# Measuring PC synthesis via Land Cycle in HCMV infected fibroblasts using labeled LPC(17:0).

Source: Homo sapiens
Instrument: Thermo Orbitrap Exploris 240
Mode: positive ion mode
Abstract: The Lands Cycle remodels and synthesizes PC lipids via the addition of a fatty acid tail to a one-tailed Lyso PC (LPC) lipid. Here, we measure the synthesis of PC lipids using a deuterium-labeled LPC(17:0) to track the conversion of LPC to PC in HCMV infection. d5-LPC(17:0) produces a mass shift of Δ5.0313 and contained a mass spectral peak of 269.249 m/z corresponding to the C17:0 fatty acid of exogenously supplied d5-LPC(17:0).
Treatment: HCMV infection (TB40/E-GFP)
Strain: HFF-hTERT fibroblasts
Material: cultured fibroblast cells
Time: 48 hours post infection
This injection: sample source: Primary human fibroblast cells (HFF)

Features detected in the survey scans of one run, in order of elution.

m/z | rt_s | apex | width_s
1426.3924 | 881 | 3.9e4 | 4
512.4155 | 881 | 2.8e4 | 26
930.8470 | 881 | 2.5e4 | 6
302.3054 | 881 | 3.9e4 | 66
661.4927 | 881 | 3.4e4 | 26
480.3955 | 881 | 2.9e4 | 30
509.4563 | 881 | 2.7e4 | 23
236.1726 | 881 | 2.7e4 | 15
674.6299 | 881 | 2.5e4 | 9
466.1447 | 881 | 2.4e4 | 11
593.4659 | 882 | 4.0e4 | 16
371.3066 | 882 | 2.8e4 | 8
420.2467 | 883 | 2.8e4 | 9
574.4103 | 883 | 2.4e4 | 4
462.2655 | 884 | 2.6e4 | 4
880.7451 | 885 | 2.6e4 | 8
704.5880 | 885 | 2.4e4 | 5
895.7584 | 885 | 2.9e4 | 7
415.1520 | 886 | 2.9e4 | 7
379.1308 | 886 | 2.8e4 | 26
794.4475 | 886 | 2.6e4 | 15
1463.3997 | 886 | 4.6e4 | 4
661.6168 | 886 | 3.3e4 | 35
474.2848 | 886 | 3.2e4 | 15
744.4482 | 886 | 2.5e4 | 5
445.2695 | 886 | 2.4e4 | 6
744.7081 | 887 | 3.0e4 | 8
378.2182 | 888 | 3.1e4 | 44
773.2743 | 888 | 2.6e4 | 12
428.2794 | 888 | 2.5e4 | 14
726.4368 | 888 | 3.0e4 | 6
495.2718 | 888 | 2.9e4 | 9
226.1801 | 888 | 2.4e4 | 7
429.2402 | 889 | 3.1e4 | 42
936.8916 | 890 | 3.8e4 | 5
880.7452 | 890 | 3.5e4 | 9
443.1846 | 890 | 3.1e4 | 5
948.8933 | 890 | 3.1e4 | 9
309.2061 | 890 | 2.7e4 | 4
217.1070 | 890 | 2.5e4 | 23
576.5202 | 891 | 3.2e4 | 66
769.6745 | 891 | 3.2e4 | 9
461.2895 | 891 | 3.1e4 | 6
540.4470 | 891 | 2.4e4 | 6
465.3767 | 891 | 3.2e4 | 57
768.4137 | 892 | 2.7e4 | 18
920.8631 | 892 | 2.4e4 | 7
493.2582 | 892 | 2.4e4 | 18
766.5811 | 893 | 4.5e4 | 69
1500.4117 | 893 | 4.3e4 | 4
1500.9102 | 893 | 3.7e4 | 3
878.7294 | 893 | 3.7e4 | 26
511.3974 | 893 | 3.7e4 | 64
852.7988 | 893 | 3.4e4 | 15
675.5084 | 893 | 2.7e4 | 21
395.1826 | 893 | 2.6e4 | 9
560.4962 | 893 | 2.4e4 | 11
944.8632 | 893 | 5.1e4 | 8
430.2588 | 893 | 4.4e4 | 47
741.6799 | 893 | 3.4e4 | 29
364.1602 | 893 | 3.4e4 | 62
532.4481 | 893 | 3.3e4 | 92
764.6398 | 893 | 3.3e4 | 6
838.7858 | 893 | 2.9e4 | 21
438.3788 | 893 | 2.8e4 | 35
464.3005 | 893 | 2.7e4 | 6
556.4415 | 894 | 3.0e4 | 6
767.4134 | 894 | 3.0e4 | 32
973.8990 | 894 | 2.9e4 | 14
918.8480 | 894 | 2.8e4 | 18
943.8519 | 894 | 2.8e4 | 21
570.3698 | 894 | 2.7e4 | 10
630.5577 | 895 | 3.8e4 | 9
352.3057 | 895 | 3.6e4 | 77
450.2850 | 895 | 3.4e4 | 13
853.7262 | 895 | 2.9e4 | 15
908.8629 | 895 | 2.9e4 | 8
313.2738 | 895 | 2.8e4 | 18
969.8672 | 895 | 2.7e4 | 9
445.1197 | 895 | 2.6e4 | 17
397.1414 | 896 | 2.8e4 | 16
974.9075 | 896 | 2.7e4 | 10
883.7694 | 896 | 2.5e4 | 3
681.4841 | 896 | 2.5e4 | 11
1537.4203 | 897 | 3.7e4 | 3
1537.9217 | 897 | 3.0e4 | 4
499.4357 | 897 | 2.8e4 | 8
758.7240 | 898 | 2.5e4 | 23
395.1825 | 898 | 2.5e4 | 4
763.2188 | 899 | 2.4e4 | 40
341.3051 | 900 | 3.4e4 | 156
600.4683 | 900 | 2.6e4 | 6
930.8468 | 901 | 3.0e4 | 20
614.4862 | 901 | 2.6e4 | 4
954.8481 | 902 | 3.9e4 | 30
549.3612 | 902 | 3.8e4 | 35
870.7548 | 902 | 3.5e4 | 83
1574.9281 | 902 | 3.5e4 | 3
279.2487 | 902 | 2.7e4 | 12
971.8833 | 902 | 2.7e4 | 6
757.3567 | 902 | 2.7e4 | 16
439.1888 | 902 | 2.6e4 | 9
704.5880 | 902 | 2.4e4 | 9
200.2009 | 903 | 3.3e4 | 48
486.3021 | 903 | 3.1e4 | 21
420.2467 | 903 | 3.0e4 | 47
379.1308 | 903 | 2.8e4 | 23
480.3952 | 903 | 2.8e4 | 5
317.1722 | 903 | 2.8e4 | 14
507.3512 | 903 | 2.4e4 | 13
614.1806 | 904 | 3.5e4 | 17
908.2586 | 905 | 3.3e4 | 50
281.0511 | 905 | 2.8e4 | 35
474.3214 | 905 | 2.7e4 | 19
673.6073 | 905 | 2.5e4 | 6
559.4248 | 905 | 2.5e4 | 12
920.8637 | 905 | 2.4e4 | 13
489.3404 | 905 | 2.9e4 | 9
641.5467 | 905 | 2.7e4 | 10
627.2348 | 905 | 2.5e4 | 17
349.2589 | 906 | 4.2e4 | 45
773.2746 | 906 | 3.5e4 | 5
811.7581 | 906 | 3.4e4 | 57
979.8522 | 906 | 3.1e4 | 5
966.8484 | 906 | 2.5e4 | 9
681.4842 | 907 | 3.5e4 | 13
762.4576 | 907 | 3.4e4 | 32
305.2686 | 907 | 3.3e4 | 10
330.3367 | 907 | 2.8e4 | 28
752.4008 | 907 | 2.8e4 | 5
466.1447 | 907 | 2.7e4 | 28
227.0222 | 907 | 2.5e4 | 9
394.1782 | 907 | 3.4e4 | 50
341.1748 | 907 | 3.1e4 | 8
907.8512 | 907 | 2.9e4 | 6
359.0286 | 907 | 2.6e4 | 9
762.5570 | 907 | 2.6e4 | 8
947.8832 | 907 | 2.6e4 | 12
556.4419 | 907 | 2.5e4 | 9
468.1686 | 907 | 2.5e4 | 9
690.5002 | 907 | 2.5e4 | 21
457.1989 | 908 | 2.7e4 | 22
895.7583 | 909 | 3.3e4 | 20
593.4661 | 909 | 3.2e4 | 10
276.1957 | 909 | 3.0e4 | 28
512.3370 | 909 | 2.8e4 | 17
576.4173 | 909 | 3.4e4 | 32
493.2579 | 909 | 3.1e4 | 25
645.5762 | 909 | 2.7e4 | 14
544.4568 | 909 | 2.6e4 | 8
357.3183 | 910 | 3.1e4 | 16
594.3597 | 910 | 3.5e4 | 46
565.4346 | 910 | 3.5e4 | 20
570.3698 | 910 | 3.5e4 | 13
548.3943 | 911 | 3.3e4 | 20
522.3694 | 911 | 3.2e4 | 21
909.7858 | 911 | 3.1e4 | 32
331.2483 | 911 | 3.0e4 | 32
824.7697 | 911 | 2.8e4 | 4
492.3321 | 911 | 2.6e4 | 8
584.4729 | 911 | 2.6e4 | 11
360.2077 | 912 | 2.4e4 | 6
359.0285 | 913 | 2.7e4 | 7
744.7080 | 914 | 2.5e4 | 23
341.1747 | 914 | 2.4e4 | 6
908.8629 | 915 | 3.2e4 | 4
969.8674 | 915 | 2.5e4 | 5
585.4837 | 916 | 3.4e4 | 16
763.7287 | 916 | 3.2e4 | 35
532.4646 | 916 | 2.8e4 | 27
973.8992 | 916 | 2.5e4 | 12
299.1634 | 917 | 2.9e4 | 8
279.2489 | 917 | 2.4e4 | 5
447.1560 | 917 | 4.7e4 | 49
436.2332 | 917 | 3.7e4 | 33
357.3185 | 917 | 3.1e4 | 8
579.2717 | 919 | 3.9e4 | 16
767.4136 | 919 | 2.6e4 | 11
773.2743 | 919 | 2.4e4 | 4
395.1826 | 919 | 3.4e4 | 23
512.4155 | 919 | 3.0e4 | 58
489.3034 | 920 | 2.7e4 | 9
681.4839 | 920 | 3.3e4 | 13
330.3367 | 920 | 2.9e4 | 8
721.4149 | 921 | 2.8e4 | 8
360.2076 | 922 | 2.7e4 | 23
804.5048 | 922 | 4.1e4 | 14
954.8483 | 922 | 3.8e4 | 10
966.8476 | 922 | 3.6e4 | 14
947.8827 | 922 | 3.6e4 | 18
1722.9654 | 922 | 3.1e4 | 3
559.4247 | 922 | 2.7e4 | 8
930.8462 | 922 | 2.7e4 | 8
480.3955 | 923 | 3.3e4 | 23
630.5575 | 923 | 3.1e4 | 29
936.8908 | 923 | 3.1e4 | 14
880.8307 | 923 | 2.9e4 | 11
660.5927 | 923 | 2.9e4 | 22
420.8850 | 924 | 2.4e4 | 12
971.8826 | 924 | 3.1e4 | 7
